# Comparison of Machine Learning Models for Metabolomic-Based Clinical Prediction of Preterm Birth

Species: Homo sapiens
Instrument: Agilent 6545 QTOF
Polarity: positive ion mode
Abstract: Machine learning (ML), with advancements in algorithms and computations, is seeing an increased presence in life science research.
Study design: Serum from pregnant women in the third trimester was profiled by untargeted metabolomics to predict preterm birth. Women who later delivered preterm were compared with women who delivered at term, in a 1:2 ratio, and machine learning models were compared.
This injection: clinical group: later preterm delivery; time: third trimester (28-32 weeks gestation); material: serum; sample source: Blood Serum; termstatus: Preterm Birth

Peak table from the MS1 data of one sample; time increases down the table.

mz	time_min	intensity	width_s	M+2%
456.140	5.85	6.2e2	3	-
90.976	5.85	4.9e2	15	-
567.166	5.85	4.8e2	3	-
550.176	5.85	4.6e2	3	-
428.043	5.85	4.4e2	1	-
331.616	5.85	4.2e2	3	-
260.931	5.85	4.2e2	2	-
279.072	5.85	3.7e2	3	-
365.048	5.85	3.4e2	3	-
469.192	5.85	3.3e2	2	-
276.118	5.85	3.3e2	2	-
445.033	5.85	2.8e2	2	-
219.089	5.86	7.0e2	3	-
382.038	5.86	3.5e2	2	-
646.125	5.86	2.9e2	2	-
279.119	5.86	2.7e2	6	-
375.234	5.87	1.2e3	8	-
261.091	5.87	4.2e2	6	-
236.094	5.87	2.8e2	2	-
507.276	5.88	3.4e2	7	-
345.187	5.88	3.0e2	5	-
207.099	5.88	1.6e3	20	-
329.192	5.88	7.1e2	6	-
196.130	5.88	5.1e2	3	-
281.135	5.88	4.6e2	8	-
283.150	5.89	9.0e2	7	-
265.103	5.89	6.1e2	4	-
241.104	5.89	1.3e3	4	-
581.349	5.89	9.6e2	8	-
105.051	5.90	5.3e2	2	-
156.138	5.91	4.2e2	3	-
465.247	5.91	3.6e2	2	-
263.125	5.91	3.9e2	9	-
355.125	5.93	8.0e2	3	-
279.155	5.94	7.2e2	11	-
179.104	5.95	6.9e2	4	-
551.302	5.95	4.0e2	7	-
229.141	5.95	3.7e2	4	-
273.166	5.95	5.1e2	4	-
374.214	5.95	3.7e2	5	-
357.187	5.95	3.4e2	3	-
182.984	5.96	2.7e2	1	-
625.375	5.96	6.2e2	8	-
152.016	5.96	4.2e2	3	-
223.130	5.97	1.3e3	4	-
223.093	5.97	6.0e2	5	-
327.176	5.97	5.6e2	4	-
293.135	5.97	4.5e2	19	-
287.182	5.97	6.2e2	5	-
177.007	5.97	4.4e2	70	-
277.140	5.97	4.1e2	7	-
139.112	5.98	5.8e2	4	-
420.263	5.99	3.4e2	7	-
157.122	5.99	3.4e2	2	-
192.942	5.99	2.2e2	2	-
195.099	5.99	8.7e2	4	-
209.078	5.99	5.0e2	4	-
333.143	6.00	1.4e3	3	-
144.139	6.00	6.5e2	4	-
182.985	6.00	3.0e2	2	-
145.035	6.02	4.2e2	31	-
669.401	6.02	3.7e2	5	-
214.917	6.02	2.8e2	10	-
346.195	6.02	3.8e2	7	-
184.003	6.02	3.0e2	6	-
219.098	6.03	4.6e2	7	-
149.023	6.04	5.3e2	3	-
295.151	6.04	7.0e2	8	-
271.150	6.05	7.2e2	7	-
281.135	6.05	3.0e2	6	-
104.008	6.06	4.6e2	28	-
261.105	6.06	4.0e2	4	-
167.013	6.06	3.3e2	6	-
177.148	6.07	4.4e2	2	-
122.097	6.07	3.1e2	4	-
368.208	6.08	4.4e2	9	-
225.110	6.08	2.5e2	3	-
309.129	6.09	5.7e2	7	-
247.153	6.09	6.7e2	5	-
313.161	6.09	2.8e2	2	-
163.568	6.10	9.9e2	4	-
291.117	6.10	9.8e2	5	-
143.054	6.10	7.3e2	3	-
285.099	6.10	4.8e2	8	-
317.192	6.10	3.8e2	2	-
236.127	6.10	3.7e2	2	-
251.125	6.11	1.1e3	4	-
70.991	6.11	3.3e2	8	-
239.161	6.11	8.6e2	5	-
98.961	6.11	2.9e2	3	-
283.150	6.12	1.0e3	4	-
255.120	6.14	7.6e2	4	-
271.148	6.14	7.0e2	5	-
178.087	6.14	6.1e2	3	-
390.221	6.14	3.7e2	6	-
225.109	6.15	5.4e2	4	-
167.013	6.15	3.3e2	3	-
202.099	6.16	5.1e2	3	-
141.554	6.16	3.1e2	2	-
204.099	6.17	1.3e3	4	-
287.182	6.17	3.3e2	4	-
239.125	6.18	4.6e2	8	-
122.097	6.18	3.2e2	9	-
140.068	6.18	3.7e2	13	-
211.093	6.19	1.2e3	4	-
265.140	6.19	5.2e2	41	-
134.547	6.20	4.8e2	2	-
412.234	6.20	3.3e2	3	-
309.166	6.20	2.7e2	5	-
233.075	6.20	6.2e2	3	-
303.119	6.20	5.2e2	5	-
125.095	6.20	4.4e2	3	-
325.160	6.21	3.7e2	7	-
347.158	6.21	4.2e2	3	-
209.114	6.22	5.6e2	7	-
477.266	6.23	3.3e2	4	-
236.128	6.23	2.9e2	2	-
233.114	6.24	1.2e3	8	-
357.187	6.24	8.9e2	3	-
91.007	6.25	4.6e2	39	-
223.129	6.25	2.7e2	2	-
595.364	6.25	1.3e3	9	-
241.140	6.26	6.1e2	4	-
239.162	6.26	1.0e3	4	-
521.291	6.26	2.8e2	5	-
596.367	6.27	3.5e2	7	-
180.048	6.27	5.2e2	4	-
341.192	6.27	3.9e2	4	-
231.099	6.27	3.6e2	6	-
115.962	6.27	3.4e2	9	-
90.008	6.27	3.2e2	8	-
281.134	6.27	2.8e2	3	-
183.149	6.27	2.6e2	2	-
237.109	6.28	1.3e3	5	-
197.078	6.28	6.4e2	3	-
192.942	6.28	2.8e2	2	-
110.008	6.29	3.2e2	16	-
81.521	6.30	1.2e3	78	-
249.109	6.31	6.8e2	7	-
243.157	6.31	4.0e2	3	-
289.101	6.31	3.7e2	2	-
295.151	6.31	3.0e2	2	-
227.127	6.32	4.0e2	3	-
303.119	6.32	3.8e2	3	-
105.033	6.32	3.3e2	2	-
223.093	6.33	5.3e2	6	-
277.920	6.33	3.3e2	8	-
323.145	6.33	4.1e2	11	-
184.003	6.33	3.1e2	15	-
192.942	6.33	2.9e2	3	-
235.130	6.34	1.1e3	7	-
261.109	6.34	1.0e3	4	-
639.390	6.34	1.0e3	9	-
214.917	6.34	3.9e2	6	-
363.216	6.36	4.4e2	2	-
683.416	6.36	4.9e2	8	-
375.717	6.37	3.1e2	4	-
209.114	6.38	8.0e2	6	-
353.202	6.38	6.9e2	7	-
252.156	6.38	4.3e2	3	-
235.094	6.39	1.5e3	3	-
279.155	6.39	5.7e2	24	-
110.009	6.39	3.0e2	6	-
135.033	6.39	2.6e2	2	-
190.086	6.39	1.0e3	4	-
130.065	6.39	6.2e2	3	-
311.145	6.39	4.0e2	4	-
299.145	6.39	3.9e2	5	-
357.187	6.41	1.3e3	4	-
277.920	6.41	3.5e2	12	-
281.135	6.41	2.7e2	4	-
727.443	6.42	2.5e2	2	-
285.130	6.42	7.1e2	4	-
255.193	6.42	4.3e2	3	-
90.008	6.42	3.7e2	11	-
329.155	6.42	3.2e2	7	-
375.216	6.43	7.1e2	8	-
252.123	6.43	6.4e2	4	-
265.103	6.43	4.6e2	6	-
337.161	6.43	6.1e2	4	-
221.114	6.43	3.4e2	5	-
134.096	6.44	1.6e3	3	-
122.097	6.44	1.2e3	4	-
145.035	6.44	3.2e2	8	-
243.157	6.45	6.3e2	6	-
140.068	6.46	3.8e2	13	-
195.099	6.46	1.5e3	4	-
316.180	6.46	1.2e3	5	-
249.109	6.46	4.6e2	6	-
64.016	6.46	2.5e2	2	-
397.229	6.47	5.4e2	9	-
341.193	6.47	4.6e2	3	-
279.120	6.48	3.2e2	2	-
184.003	6.48	3.4e2	6	-
246.242	6.49	1.5e3	4	-
241.104	6.49	3.7e2	3	-
192.942	6.49	2.8e2	10	-
192.107	6.49	2.6e2	2	-
433.275	6.51	6.4e2	10	-
419.241	6.51	5.3e2	9	-
356.881	6.51	4.3e2	83	-
268.224	6.51	3.8e2	2	-
146.980	6.51	2.6e2	2	-
339.176	6.51	2.6e2	2	-
238.177	6.52	7.4e2	2	-
477.301	6.53	9.8e2	8	-
441.255	6.53	4.1e2	8	-
214.143	6.53	3.6e2	2	-
303.118	6.53	2.9e2	2	-
231.907	6.53	2.8e2	4	-
302.031	6.53	5.3e2	4	-
432.255	6.54	3.7e2	4	-
106.004	6.54	3.2e2	2	-
98.962	6.54	3.3e2	11	-
214.917	6.55	3.4e2	16	-
193.120	6.56	6.8e2	8	-
297.129	6.57	5.1e2	3	-
287.182	6.57	2.8e2	3	-
521.328	6.58	1.3e3	10	-
305.910	6.58	2.3e2	2	-
227.104	6.58	1.4e3	3	-
121.088	6.58	1.3e3	3	-
267.119	6.58	8.2e2	4	-
277.140	6.58	5.9e2	35	-
219.099	6.58	4.2e2	4	-
253.140	6.59	8.4e2	5	-
463.269	6.59	3.8e2	4	-
90.976	6.59	2.6e2	2	-
196.123	6.60	2.9e2	2	-
565.354	6.60	1.3e3	9	-
144.138	6.60	7.4e2	3	-
184.003	6.60	3.5e2	6	-
263.125	6.61	7.3e2	6	-
238.148	6.61	2.8e2	5	-
295.151	6.62	1.1e3	4	-
243.158	6.62	7.4e2	4	-
170.575	6.62	5.6e2	5	-
285.164	6.62	5.4e2	5	-
387.234	6.62	4.4e2	5	-
261.169	6.63	7.6e2	3	-
305.133	6.63	5.4e2	4	-
566.357	6.63	4.4e2	8	-
263.161	6.64	1.1e3	4	-
235.130	6.64	4.7e2	8	-
331.208	6.64	6.0e2	7	-
231.907	6.64	4.1e2	10	-
285.130	6.65	6.2e2	3	-
214.143	6.65	4.2e2	2	-
130.966	6.65	2.7e2	2	-
609.380	6.66	1.1e3	9	-
249.109	6.66	3.3e2	6	-
104.008	6.67	4.3e2	34	-
227.125	6.67	8.1e2	5	-
401.166	6.67	5.8e2	3	-
109.101	6.67	5.0e2	4	-
131.002	6.67	3.1e2	2	-
142.562	6.68	5.5e2	4	-
289.095	6.68	3.9e2	2	-
243.941	6.69	2.7e2	3	-
220.934	6.69	2.6e2	2	-
653.406	6.70	9.2e2	9	-
311.145	6.70	4.7e2	23	-
205.083	6.70	3.1e2	3	-
309.166	6.70	3.6e2	8	-
331.150	6.70	3.4e2	3	-
247.130	6.70	3.2e2	6	-
313.161	6.71	1.3e3	6	-
375.234	6.72	6.7e2	5	-
654.409	6.72	3.1e2	5	-
271.114	6.73	8.4e2	5	-
360.211	6.74	7.4e2	9	-
295.151	6.74	9.7e2	6	-
697.432	6.75	6.6e2	8	-
208.133	6.75	5.8e2	3	-
145.035	6.75	3.5e2	19	-
382.224	6.75	1.0e3	9	-
123.080	6.76	4.9e2	13	-
269.172	6.76	4.7e2	5	-
331.209	6.76	3.3e2	2	-
112.956	6.76	3.1e2	9	-
192.942	6.77	3.0e2	5	-
261.109	6.78	5.5e2	5	-
214.917	6.78	4.3e2	13	-
177.089	6.78	4.1e2	3	-
297.129	6.78	3.4e2	3	-
741.459	6.78	3.2e2	5	-
90.008	6.78	3.2e2	4	-
237.146	6.79	1.1e3	4	-
334.236	6.79	5.0e2	3	-
419.260	6.79	4.3e2	4	-
237.109	6.80	1.6e3	8	-
226.973	6.80	4.9e2	3	-
257.171	6.80	3.6e2	2	-
404.237	6.80	8.9e2	9	-
193.119	6.80	5.5e2	5	-
267.120	6.81	5.8e2	3	-
943.988	6.81	4.7e2	74	-
182.984	6.81	3.6e2	11	-
183.101	6.81	6.6e2	7	-
249.146	6.81	4.6e2	5	-
293.171	6.82	3.5e2	10	-
426.250	6.83	7.3e2	9	-
210.146	6.83	7.0e2	3	-
231.099	6.83	6.2e2	3	-
448.765	6.83	3.2e2	6	-
110.008	6.83	3.2e2	3	-
263.125	6.83	3.5e2	6	-
231.908	6.84	3.4e2	6	-
106.004	6.84	3.1e2	5	-
124.087	6.84	2.8e2	5	-
265.140	6.85	3.3e2	3	-
325.160	6.85	3.1e2	3	-
463.286	6.85	2.8e2	3	-
448.263	6.86	6.1e2	10	-
419.260	6.87	2.9e2	2	-
470.276	6.88	5.2e2	10	-
315.177	6.88	8.1e2	3	-
205.119	6.89	1.2e3	4	-
277.141	6.89	3.7e2	8	-
184.003	6.90	3.8e2	43	-
259.054	6.90	3.7e2	2	-
389.213	6.90	3.6e2	5	-
263.125	6.91	3.6e2	3	-
195.138	6.92	1.2e3	5	-
157.122	6.92	1.1e3	4	-
301.198	6.92	8.3e2	6	-
326.051	6.92	6.6e2	4	-
492.289	6.92	4.6e2	6	-
107.085	6.92	4.1e2	2	-
323.145	6.92	3.8e2	7	-
449.211	6.92	1.1e3	2	-
222.102	6.92	1.1e3	3	-
282.101	6.92	7.5e2	4	-
153.091	6.92	6.6e2	3	-
287.079	6.92	5.8e2	4	-
230.175	6.92	5.0e2	7	-
135.081	6.92	3.7e2	2	-
205.084	6.92	3.0e2	2	-
132.549	6.93	1.3e3	4	-
125.096	6.93	1.2e3	4	-
142.056	6.93	7.8e2	5	-
203.128	6.93	7.5e2	3	-
112.036	6.93	6.4e2	4	-
271.151	6.93	5.8e2	4	-
443.194	6.93	5.7e2	2	-
309.061	6.93	4.5e2	3	-
304.069	6.93	3.8e2	2	-
279.156	6.93	3.2e2	8	-
293.135	6.93	2.6e2	4	-
302.043	6.94	6.8e2	3	-
339.140	6.94	2.6e2	2	-
226.180	6.94	8.2e2	4	-
244.190	6.94	7.4e2	4	-
223.094	6.95	1.5e3	4	-
332.068	6.95	3.6e2	3	-
241.119	6.95	1.2e3	3	-
192.943	6.95	3.1e2	5	-
213.147	6.96	1.4e3	4	-
158.154	6.96	3.8e2	3	-
279.039	6.97	4.9e2	4	-
112.956	6.97	3.6e2	7	-
90.008	6.97	3.0e2	2	-
433.239	6.97	2.9e2	3	-
355.208	6.97	4.4e2	3	-
251.161	6.97	4.0e2	21	-
233.114	6.98	1.0e3	3	-
423.198	6.98	3.7e2	2	-
279.120	6.98	3.3e2	2	-
193.120	6.99	3.4e2	4	-
145.035	7.00	3.7e2	25	-
227.128	7.00	2.7e2	3	-
214.917	7.00	3.8e2	27	-
293.171	7.00	2.6e2	2	-
226.951	7.00	2.5e2	2	-
265.104	7.01	3.8e2	2	-
209.151	7.01	4.5e2	5	-
265.140	7.04	3.8e2	11	-
186.149	7.04	4.8e2	3	-
253.140	7.05	5.6e2	8	-
169.085	7.05	3.9e2	7	-
249.109	7.05	3.4e2	9	-
305.910	7.05	2.8e2	4	-
283.151	7.05	3.4e2	2	-
87.925	7.05	3.2e2	4	-
263.125	7.06	2.9e2	2	-
261.109	7.06	1.3e3	4	-
236.162	7.06	7.0e2	8	-
535.343	7.07	4.8e2	10	-
448.294	7.07	4.4e2	8	-
90.976	7.07	3.7e2	8	-
243.940	7.07	3.2e2	4	-
339.140	7.07	2.5e2	3	-
291.120	7.08	7.1e2	4	-
167.013	7.08	4.5e2	70	-
491.317	7.08	4.1e2	7	-
356.881	7.08	3.8e2	13	-
292.152	7.09	4.1e2	2	-
124.087	7.09	4.0e2	8	-
277.920	7.09	3.3e2	12	-
70.493	7.09	3.3e2	3	-
